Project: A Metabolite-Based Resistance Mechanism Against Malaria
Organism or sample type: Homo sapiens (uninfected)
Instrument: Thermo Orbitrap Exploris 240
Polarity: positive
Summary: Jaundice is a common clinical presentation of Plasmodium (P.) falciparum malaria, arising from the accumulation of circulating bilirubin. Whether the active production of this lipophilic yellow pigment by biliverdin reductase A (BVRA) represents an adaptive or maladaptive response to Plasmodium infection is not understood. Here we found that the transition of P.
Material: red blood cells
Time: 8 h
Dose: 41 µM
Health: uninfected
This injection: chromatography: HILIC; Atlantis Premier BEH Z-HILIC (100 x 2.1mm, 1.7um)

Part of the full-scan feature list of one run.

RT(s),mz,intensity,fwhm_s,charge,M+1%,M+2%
469,116.0704,2.7e5,6,1,7,-
469,526.7562,1.7e5,28,-,-,-
469,156.0419,1.3e5,19,-,-,-
469,610.7174,1.1e5,20,-,-,-
469,612.7154,6.3e4,25,-,-,-
470,528.7542,7.9e4,19,-,-,-
471,147.1683,1.2e5,30,-,-,-
471,315.1563,7.7e4,20,-,-,-
471,357.2396,6.9e4,19,1,22,-
471,132.1016,5.0e5,68,-,-,-
471,144.1016,4.2e5,4,-,-,-
471,130.1588,3.0e5,7,-,-,-
471,210.0887,8.0e4,20,-,-,-
471,144.9819,6.8e4,10,-,-,-
472,116.0704,2.9e5,22,1,7,-
472,115.1227,2.7e5,7,-,-,-
472,103.0387,1.4e5,7,-,-,-
472,190.1434,1.2e5,9,-,-,-
472,129.1384,8.9e4,20,-,-,-
472,510.7825,5.9e4,12,-,-,-
473,194.1172,5.7e5,26,-,-,-
473,202.1434,9.6e4,16,-,-,-
474,342.8601,6.0e4,15,-,-,-
475,616.1753,7.6e4,32,-,-,-
476,189.0520,1.7e5,20,-,-,-
477,494.8102,1.2e5,5,-,-,-
477,182.0574,1.2e5,17,-,-,-
477,266.1513,7.9e4,20,-,-,-
478,69.0446,7.6e4,43,-,-,-
479,258.8989,1.1e5,15,-,-,-
479,426.8213,6.8e4,15,-,-,-
480,230.0785,5.5e5,7,1,8,8
480,242.1576,1.1e5,31,-,-,-
480,264.8440,1.0e5,14,-,-,-
481,118.0860,5.5e5,20,-,-,-
481,198.0636,6.9e4,29,-,-,-
483,146.1173,7.5e4,24,-,-,-
483,344.2273,5.8e4,34,-,-,-
484,494.8107,4.6e5,5,-,-,-
484,470.8107,2.7e5,5,-,-,-
484,303.8832,1.7e5,5,-,-,-
484,511.8372,1.5e5,5,-,-,-
484,487.8373,1.2e5,5,-,-,-
484,535.8371,9.0e4,7,-,-,-
484,492.8152,7.5e4,7,-,-,-
484,554.7720,6.4e4,4,-,-,-
485,184.9852,3.1e5,23,-,-,-
485,275.0083,7.2e4,10,-,-,-
486,112.0948,1.1e5,41,-,-,-
486,393.3382,7.4e4,5,-,-,-
486,233.9818,7.1e4,14,-,-,-
487,194.8545,7.3e4,6,-,-,-
488,293.0629,1.8e5,4,-,-,-
488,324.0773,1.4e5,7,1,12,-
488,173.0781,6.0e4,15,-,-,-
489,368.2191,2.2e5,31,-,-,-
489,89.1071,6.5e4,27,-,-,-
490,263.0822,5.7e5,9,1,8,4
490,64.0156,1.9e5,22,-,-,-
490,217.1043,9.4e4,20,-,-,-
491,182.0574,1.1e5,7,-,-,-
491,103.1227,7.4e4,30,-,-,-
491,231.1699,6.5e4,18,-,-,-
492,214.0837,2.5e5,6,1,8,8
492,167.0125,6.2e4,32,-,-,-
492,190.9791,6.1e4,30,-,-,-
494,198.1097,1.4e5,8,-,-,-
494,117.1384,1.1e5,31,-,-,-
494,145.1697,6.7e4,32,-,-,-
495,184.9852,3.2e5,6,-,-,-
495,72.0806,3.0e5,34,-,-,-
495,185.9831,2.3e5,31,-,-,-
495,186.9806,1.2e5,30,-,-,-
495,225.1264,6.4e4,30,-,-,-
496,240.1802,8.2e4,23,-,-,-
496,97.0758,8.1e4,33,-,-,-
496,284.2063,6.5e4,23,-,-,-
497,113.1071,4.6e5,42,-,-,-
497,115.1227,4.2e5,25,-,-,-
497,130.1588,3.4e5,28,1,10,-
497,88.0755,2.8e5,39,-,-,-
497,184.1805,2.2e5,33,1,10,-
497,143.1540,1.2e5,33,-,-,-
497,156.1492,8.4e4,31,-,-,-
497,210.1961,7.8e4,33,-,-,-
497,176.1328,7.1e4,10,-,-,-
497,195.1225,2.7e5,33,-,-,-
497,239.1486,2.7e5,31,-,-,-
497,116.0704,2.3e5,54,1,6,-
497,112.8955,2.3e5,4,-,-,-
497,262.1282,2.3e5,5,1,8,-
497,375.3211,2.1e5,4,-,-,-
497,182.1648,1.8e5,33,1,13,-
497,168.0686,1.7e5,6,-,-,-
497,114.0911,1.4e5,33,1,8,-
497,96.9216,1.3e5,4,-,-,-
497,90.0911,1.2e5,41,-,-,-
497,256.1751,1.1e5,31,-,-,-
497,300.2012,1.1e5,33,-,-,-
497,172.1329,9.3e4,35,-,-,-
